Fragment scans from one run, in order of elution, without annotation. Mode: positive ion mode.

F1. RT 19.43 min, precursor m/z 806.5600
146.9817 53
184.0732 29
465.2387 3
601.5186 29
623.5005 100
747.4933 55
806.5671 35

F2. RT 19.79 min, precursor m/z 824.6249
184.0449 7
198.1479 5
544.4395 10
765.5845 17
766.6393 100
792.7219 3
795.3228 6

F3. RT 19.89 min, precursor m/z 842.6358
184.0804 12
458.3212 7
783.5452 24
784.6537 100

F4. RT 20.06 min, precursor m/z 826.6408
184.0938 22
268.0824 4
462.2003 4
546.4072 4
587.6601 7
629.5758 5
646.8014 3
664.5540 4
672.9566 8
766.4783 10
767.5488 76
768.7159 100
779.6252 12
794.5675 8

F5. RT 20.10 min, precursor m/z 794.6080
184.0673 100
611.5230 15
734.6699 3
735.5342 67

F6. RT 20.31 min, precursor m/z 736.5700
124.9997 3
184.0732 100
185.0768 25
186.0776 10

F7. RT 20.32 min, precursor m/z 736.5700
184.0816 100
185.1062 30
186.1016 10

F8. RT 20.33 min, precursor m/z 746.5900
184.0279 100
185.0314 23
186.0125 9
605.5032 3
703.4365 20

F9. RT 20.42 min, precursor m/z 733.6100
124.9998 2
184.0731 100
185.0769 23
186.0775 10

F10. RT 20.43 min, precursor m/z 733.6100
184.0691 100
185.1105 30
186.1701 15
715.7336 18

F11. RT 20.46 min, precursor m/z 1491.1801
731.0455 4
731.6749 47
745.6819 3
760.6169 77
774.6395 9
943.6740 100

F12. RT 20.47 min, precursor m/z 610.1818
149.0448 15
167.0554 3
221.0844 28
239.0949 11
266.9990 7
281.0510 16
285.0095 25
299.0615 16
344.9766 4
355.0698 100
400.9846 14
415.0363 10
418.9951 6
489.0562 2

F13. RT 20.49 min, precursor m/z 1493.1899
731.6270 29
732.6339 46
733.5841 29
745.6063 3
760.5513 34
761.6288 71
762.5929 36
774.6062 4
775.6333 7
776.6628 4
943.6123 40
944.6665 100
945.7242 72
1434.1550 4

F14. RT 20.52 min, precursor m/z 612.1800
149.0447 35
221.0844 46
223.0807 20
281.0508 17
283.0479 15
285.0094 41
286.0099 17
287.0068 31
299.0613 22
301.0585 15
355.0693 55
356.0705 38
357.0677 100
402.9830 24

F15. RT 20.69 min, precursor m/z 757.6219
184.0843 100
185.0598 16
740.6945 12

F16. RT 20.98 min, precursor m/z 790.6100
124.9995 3
184.0732 100
185.0768 41
186.0777 41
187.0811 9

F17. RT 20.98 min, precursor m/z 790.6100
184.0242 100
185.0292 54
186.0098 54
187.0275 11

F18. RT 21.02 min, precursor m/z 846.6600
183.9762 37
413.1984 3
787.5580 19
788.6059 100
808.6765 10
809.6423 4

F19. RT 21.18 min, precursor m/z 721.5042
184.0857 100
185.1313 11
361.3903 3
416.3762 5
441.3728 6
580.6694 9
596.4687 7
597.7283 10
608.5517 6
663.5229 7

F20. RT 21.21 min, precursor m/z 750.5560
124.9998 3
146.9817 9
184.0732 100
185.0768 19
186.0778 4
439.2053 3
495.2657 52
551.3282 75
604.5425 2
607.3913 45
626.5189 2
663.4537 8

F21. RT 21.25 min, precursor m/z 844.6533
184.0446 36
268.1641 3
550.3993 11
552.4590 2
661.5945 5
760.6236 2
784.5325 3
785.5717 94
786.6927 100
812.6270 2

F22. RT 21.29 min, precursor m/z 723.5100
183.9970 13
185.0847 6
186.1494 9
577.5340 2
598.4993 18
599.5495 18
603.6258 8
608.3544 4
625.4861 100
626.4277 2
663.6127 12
664.4797 38
705.6982 3
706.6287 2

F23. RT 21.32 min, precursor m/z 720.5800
184.0415 100
185.0203 26
186.0378 13
478.3845 2
479.4602 6
480.3881 2

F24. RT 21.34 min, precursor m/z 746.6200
184.0820 97
185.0598 15
603.6061 10
604.6089 13
605.5915 100
728.6617 12

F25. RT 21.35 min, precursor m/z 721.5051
150.9603 2
151.9499 2
184.0732 100
185.0769 42
186.0778 32
186.9997 2
187.0819 4
403.3498 2
508.4527 2
556.7042 2
557.5664 2
665.0288 2
685.7154 2
703.9338 2

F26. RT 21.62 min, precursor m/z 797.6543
184.0199 100
185.0161 12
414.3176 3
505.3043 2
657.5125 12
675.4962 8
738.5707 3
755.4655 78
779.7265 5
780.6387 15

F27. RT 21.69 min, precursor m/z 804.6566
184.0794 7
385.3114 3
386.2921 3
387.3039 3
418.4161 9
419.4052 18
420.4207 8
468.3654 9
522.3459 3
663.5743 12
745.5733 20
746.6068 100
786.7169 9
804.6618 3

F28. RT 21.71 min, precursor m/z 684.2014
149.0448 39
221.0844 50
225.0429 36
239.0950 19
266.9991 8
281.0509 19
285.0096 28
299.0614 17
341.0179 100
355.0698 70
359.0282 100
400.9846 19
418.9952 7
429.0888 34

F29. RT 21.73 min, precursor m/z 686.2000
149.0450 58
221.0843 73
225.0430 51
239.0945 29
341.0177 86
342.0186 54
343.0155 100
355.0700 68
356.0708 36
357.0680 78
359.0283 95
360.0290 52
361.0259 95
431.0868 68

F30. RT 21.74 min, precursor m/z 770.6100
184.0325 56
502.3252 5
629.5386 100
710.5175 14
711.5251 5

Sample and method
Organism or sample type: Homo sapiens
Mass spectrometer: LTQ Velos ETD
Sample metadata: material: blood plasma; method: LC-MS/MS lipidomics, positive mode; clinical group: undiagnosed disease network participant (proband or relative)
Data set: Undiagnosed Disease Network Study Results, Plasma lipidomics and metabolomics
